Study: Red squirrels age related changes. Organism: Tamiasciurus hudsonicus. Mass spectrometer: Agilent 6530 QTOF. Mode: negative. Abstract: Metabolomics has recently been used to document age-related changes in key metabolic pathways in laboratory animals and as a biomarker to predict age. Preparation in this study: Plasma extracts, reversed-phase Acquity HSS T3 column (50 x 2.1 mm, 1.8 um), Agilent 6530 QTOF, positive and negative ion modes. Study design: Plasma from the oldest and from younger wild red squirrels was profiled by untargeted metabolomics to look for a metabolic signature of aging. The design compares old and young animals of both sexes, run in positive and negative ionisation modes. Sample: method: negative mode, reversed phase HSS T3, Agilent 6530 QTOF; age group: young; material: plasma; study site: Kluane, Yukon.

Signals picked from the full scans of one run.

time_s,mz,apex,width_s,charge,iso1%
1319,321.242,1.3e3,3,-,-
1319,922.554,8.3e2,6,-,-
1319,185.191,3.1e3,12,-,-
1319,140.986,1.2e3,12,-,-
1319,299.155,9.8e2,11,-,-
1319,271.834,9.6e2,13,-,-
1320,896.529,3.3e3,3,1,57
1320,229.180,3.3e3,11,-,-
1320,700.306,3.2e3,4,1,39
1320,650.277,2.5e3,3,1,43
1320,504.308,2.3e3,4,1,34
1320,317.136,1.4e3,4,-,-
1320,694.285,1.3e3,3,-,-
1320,768.292,1.3e3,2,-,-
1320,258.180,1.1e3,10,-,-
1320,762.274,1.0e3,3,-,-
1320,758.266,9.5e2,3,-,-
1320,198.931,9.3e2,10,-,-
1320,170.871,8.3e2,5,-,-
1320,479.292,8.1e2,6,-,-
1321,636.265,3.1e3,4,1,41
1321,110.976,2.1e3,193,-,-
1321,183.174,9.3e2,5,-,-
1321,920.538,8.2e2,8,-,-
1321,995.609,1.3e3,3,-,-
1321,584.276,1.3e3,5,-,-
1321,135.898,1.2e3,19,-,-
1321,279.165,1.1e3,11,-,-
1321,328.163,1.1e3,3,2,48
1321,333.211,1.0e3,5,-,-
1321,279.231,9.5e2,3,-,-
1321,203.885,8.8e2,10,-,-
1322,119.908,3.5e3,33,-,-
1322,285.117,3.2e3,3,-,-
1322,656.318,2.9e3,4,-,-
1322,544.268,2.9e3,3,-,-
1322,117.929,2.6e3,12,-,-
1322,594.306,2.5e3,3,-,-
1322,317.212,2.0e3,4,-,-
1322,98.939,1.8e3,22,-,-
1322,423.195,1.7e3,2,-,-
1322,165.894,1.4e3,12,-,-
1322,595.299,1.4e3,7,1,39
1322,155.006,1.4e3,3,-,-
1322,114.934,1.2e3,5,-,-
1322,388.837,1.1e3,5,-,-
1322,646.293,1.1e3,4,-,-
1322,674.273,9.5e2,4,-,-
1322,215.869,9.4e2,7,-,-
1322,507.327,9.0e2,4,-,-
1322,576.203,9.0e2,2,-,-
1322,151.039,9.0e2,4,-,-
1322,337.236,8.7e2,2,-,-
1322,221.946,8.6e2,19,-,-
1322,660.259,8.5e2,4,-,-
1322,263.165,8.4e2,3,-,-
1322,369.234,3.5e3,3,1,27
1322,128.950,2.5e3,11,-,-
1322,368.247,2.0e3,3,-,-
1322,356.063,1.4e3,3,-,-
1322,534.237,1.2e3,3,-,-
1322,286.122,1.1e3,3,-,-
1322,325.184,1.1e3,15,-,-
1322,121.904,1.1e3,12,-,-
1322,319.225,1.0e3,8,-,-
1322,304.092,1.0e3,3,-,-
1322,211.918,1.0e3,10,-,-
1322,142.928,9.2e2,12,-,-
1322,115.920,9.1e2,35,-,-
1322,197.023,9.0e2,4,-,-
1322,390.836,8.9e2,3,-,-
1322,358.060,8.5e2,4,-,-
1322,316.948,8.2e2,9,-,-
1322,447.068,8.1e2,2,-,-
1323,205.840,1.8e3,12,-,-
1323,201.890,1.2e3,10,-,-
1323,335.152,1.1e3,10,-,-
1323,502.148,9.9e2,9,-,-
1323,399.201,2.6e3,3,-,-
1323,460.364,1.9e3,3,1,31
1323,568.268,1.9e3,4,-,-
1323,242.943,1.8e3,10,-,-
1323,450.336,1.4e3,2,-,-
1324,134.892,3.7e3,9,-,-
1324,524.277,3.5e3,3,1,30
1324,409.229,1.7e3,3,-,-
1324,768.425,1.3e3,5,1,61
1324,310.931,8.3e2,5,-,-
1324,102.951,2.1e3,9,-,-
1324,890.540,2.0e3,19,-,-
1324,180.973,1.8e3,11,-,-
1324,164.925,1.5e3,12,-,-
1324,238.932,8.5e2,10,-,-
1325,894.563,9.7e2,7,-,-
1325,954.534,9.7e2,9,-,-
1325,784.425,8.0e2,14,-,-
1326,313.237,2.7e3,3,1,26
1326,279.164,2.0e3,22,-,-
1326,365.231,2.0e3,6,-,-
1326,682.393,1.7e3,3,1,33
1326,892.549,1.2e3,21,-,-
1326,891.541,1.0e3,17,-,-
1326,296.229,1.1e3,4,-,-
1326,906.532,1.1e3,10,1,45
1327,269.212,3.6e3,3,-,-
1327,718.392,1.4e3,3,-,-
1327,345.247,8.2e2,3,-,-
1327,150.933,3.1e3,3,-,-
1327,624.291,2.5e3,5,-,-
1327,152.930,2.4e3,3,-,-
1327,690.278,2.1e3,6,1,30
1327,858.515,1.9e3,4,1,59
1327,349.239,1.9e3,3,-,-
1327,400.122,1.8e3,3,-,-
1327,768.294,1.8e3,5,1,45
1327,664.382,1.4e3,4,-,-
1327,762.276,1.1e3,4,-,-
1327,108.991,1.0e3,3,-,-
1327,896.530,1.0e3,4,-,-
1327,253.178,1.0e3,3,-,-
1327,467.245,9.1e2,7,-,-
1327,84.994,8.8e2,3,-,-
1328,694.290,2.8e3,4,1,39
1328,339.186,2.7e3,2,-,-
1328,712.265,1.7e3,5,-,-
1328,401.290,1.2e3,2,-,-
1328,279.228,1.2e3,5,-,-
1328,469.260,8.5e2,6,-,-
1328,239.165,1.9e3,3,-,-
1328,714.266,1.1e3,4,-,-
1328,426.174,9.9e2,3,-,-
1328,734.245,9.1e2,4,-,-
1328,447.187,8.9e2,4,-,-
1328,828.503,8.3e2,3,-,-
1329,382.182,1.6e3,4,-,-
1329,134.864,1.6e3,3,-,-
1329,528.311,1.6e3,3,-,-
1329,660.264,1.3e3,5,-,-
1329,602.302,1.2e3,5,-,-
1329,648.288,9.9e2,4,-,-
1329,674.279,1.5e3,4,-,-
1329,864.522,1.5e3,3,-,-
1329,724.305,1.4e3,4,-,-
1329,718.277,1.1e3,4,-,-
1329,684.267,9.4e2,4,-,-
1329,758.262,9.0e2,5,-,-
1329,443.174,9.0e2,2,-,-
1329,865.510,8.7e2,3,-,-
1330,544.266,3.6e3,3,1,27
1330,524.279,3.0e3,4,1,34
1330,249.183,2.6e3,2,-,-
1330,333.220,2.2e3,10,-,-
1330,646.293,1.3e3,5,-,-
1330,576.202,1.2e3,2,-,-
1330,363.246,1.0e3,3,-,-
1330,718.381,8.9e2,5,-,-
1330,698.390,1.8e3,5,1,45
1330,323.254,1.5e3,3,-,-
1330,972.609,1.3e3,2,-,-
1331,480.310,2.6e3,3,-,-
1331,794.590,2.5e3,3,-,-
1331,626.278,2.0e3,3,-,-
1331,225.185,1.9e3,5,-,-
1331,702.375,1.9e3,5,1,29
1331,357.215,1.2e3,6,-,-
1331,670.292,1.2e3,4,-,-
1331,954.548,8.5e2,4,-,-
1331,680.246,8.4e2,5,-,-
1331,816.507,3.3e3,3,1,47
1331,598.291,2.8e3,3,1,42
1331,295.227,2.5e3,3,-,-
1331,676.308,2.4e3,3,1,34
1331,766.411,1.0e3,8,-,-
1331,744.295,9.5e2,4,-,-
1331,440.189,8.8e2,6,-,-
1332,452.278,2.6e3,4,-,-
1332,750.413,1.2e3,4,-,-
1332,310.179,1.1e3,15,-,-
1332,806.443,1.1e3,7,-,-
1332,666.276,9.9e2,4,-,-
1332,365.239,9.1e2,3,-,-
1332,763.412,8.8e2,8,-,-
1332,764.417,8.6e2,8,-,-
1332,888.535,3.5e3,8,1,50
1332,552.330,3.4e3,3,1,35
1332,423.243,2.7e3,3,-,-
1332,455.258,2.3e3,5,-,-
1332,762.419,2.1e3,2,-,-
1332,780.423,1.5e3,3,1,52
1332,878.492,1.1e3,6,-,-
1332,532.925,1.1e3,13,-,-
1332,160.841,9.9e2,8,-,-
1332,810.441,8.1e2,8,-,-
1333,349.238,2.1e3,5,-,-
1333,257.206,1.8e3,4,-,-
1333,710.387,1.5e3,7,1,42
1333,798.440,1.4e3,7,1,50
1333,164.925,1.1e3,7,-,-
1333,198.931,9.2e2,8,-,-
1333,768.419,9.0e2,9,-,-
